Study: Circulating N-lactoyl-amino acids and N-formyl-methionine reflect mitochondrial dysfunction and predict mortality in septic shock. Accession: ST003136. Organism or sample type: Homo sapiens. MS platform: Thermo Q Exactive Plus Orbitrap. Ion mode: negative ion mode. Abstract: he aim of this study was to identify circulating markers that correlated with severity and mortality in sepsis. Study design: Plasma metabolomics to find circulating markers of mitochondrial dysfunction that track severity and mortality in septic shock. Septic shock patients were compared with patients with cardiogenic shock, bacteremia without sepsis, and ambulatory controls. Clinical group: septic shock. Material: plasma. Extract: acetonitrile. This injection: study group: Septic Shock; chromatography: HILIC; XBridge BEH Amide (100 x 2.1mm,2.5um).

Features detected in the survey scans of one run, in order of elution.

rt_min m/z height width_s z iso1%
4.12 360.077 2.9e5 8 - -
4.12 207.058 2.8e5 7 - -
4.12 185.076 2.7e5 6 - -
4.12 296.044 2.6e5 6 - -
4.12 425.148 2.5e5 6 - -
4.12 278.107 2.2e5 7 - -
4.12 164.141 2.1e5 8 - -
4.12 293.034 2.0e5 5 - -
4.12 114.024 2.0e5 8 - -
4.12 125.001 1.9e5 7 - -
4.12 146.061 1.8e5 8 - -
4.12 356.070 1.7e5 7 - -
4.12 298.990 1.7e5 5 - -
4.12 345.088 1.5e5 5 - -
4.12 122.025 1.5e5 58 - -
4.12 343.067 1.5e5 9 - -
4.12 262.987 1.5e5 6 - -
4.12 302.052 1.4e5 5 - -
4.12 117.034 1.4e5 8 - -
4.12 217.012 1.2e5 7 - -
4.12 133.014 1.2e5 8 - -
4.12 149.993 1.2e5 12 - -
4.12 232.083 1.2e5 7 - -
4.12 925.718 7.8e4 5 - -
4.14 279.099 6.6e5 6 - -
4.14 207.078 6.6e5 7 - -
4.14 328.152 4.7e5 5 - -
4.14 288.986 4.0e5 13 - -
4.14 165.069 3.0e5 8 - -
4.14 270.976 2.9e5 12 - -
4.14 559.297 2.7e5 6 - -
4.14 309.086 2.6e5 6 - -
4.14 222.030 1.9e5 7 - -
4.14 98.949 1.3e5 39 - -
4.14 259.013 1.3e5 7 - -
4.14 287.990 1.2e5 9 - -
4.14 311.083 1.1e5 7 - -
4.14 273.986 1.0e5 13 - -
4.14 148.980 8.8e4 9 - -
4.16 515.271 7.5e5 7 1 20
4.16 203.072 6.8e5 7 - -
4.16 215.054 3.5e5 7 - -
4.16 117.056 3.2e5 12 - -
4.16 174.038 3.2e5 10 - -
4.16 92.025 2.5e5 8 - -
4.16 106.050 2.5e5 7 - -
4.16 202.068 2.2e5 5 - -
4.16 144.046 1.5e5 12 - -
4.16 291.997 1.4e5 12 - -
4.16 551.247 1.0e5 3 - -
4.18 482.142 4.9e5 6 - -
4.18 89.016 3.3e5 8 - -
4.18 185.043 3.2e5 8 - -
4.18 235.040 1.9e5 5 - -
4.18 214.077 1.1e5 8 - -
4.18 589.303 9.8e4 7 - -
4.18 231.028 6.1e4 7 - -
4.20 249.062 5.6e5 6 - -
4.20 280.071 3.8e5 6 - -
4.20 131.071 2.7e5 8 - -
4.20 463.196 2.5e5 6 - -
4.20 507.221 1.5e5 6 - -
4.20 282.068 1.3e5 6 - -
4.20 235.046 9.1e4 13 - -
4.20 115.015 7.9e4 9 - -
4.20 153.869 5.9e4 8 - -
4.20 132.868 5.4e4 8 - -
4.20 313.057 4.6e4 5 - -
4.22 221.006 5.3e5 7 - -
4.22 287.059 2.8e5 4 - -
4.22 419.169 2.8e5 6 - -
4.22 244.094 2.7e5 6 - -
4.22 119.947 2.6e5 13 - -
4.22 287.150 2.0e5 6 - -
4.22 154.062 1.9e5 5 - -
4.22 180.067 1.2e5 6 - -
4.22 146.966 1.1e5 7 - -
4.22 441.151 9.2e4 5 - -
4.22 290.068 9.1e4 5 - -
4.22 175.098 7.8e4 7 - -
4.22 173.082 7.7e4 12 - -
4.22 137.025 7.3e4 49 - -
4.22 177.016 6.6e4 6 - -
4.22 167.932 6.5e4 11 - -
4.22 286.772 6.1e4 5 - -
4.22 304.094 5.6e4 50 - -
4.22 138.019 5.1e4 25 - -
4.24 116.072 5.9e5 5 - -
4.24 190.072 5.1e5 5 - -
4.24 173.057 4.7e5 6 - -
4.24 84.951 4.5e5 24 - -
4.24 99.009 4.0e5 8 - -
4.24 158.082 3.8e5 8 - -
4.24 215.073 3.7e5 9 - -
4.24 131.084 3.2e5 7 - -
4.24 133.051 1.8e5 8 - -
4.24 159.078 1.8e5 5 - -
4.24 259.155 1.6e5 5 - -
4.24 174.017 1.6e5 5 - -
4.24 266.804 1.5e5 12 - -
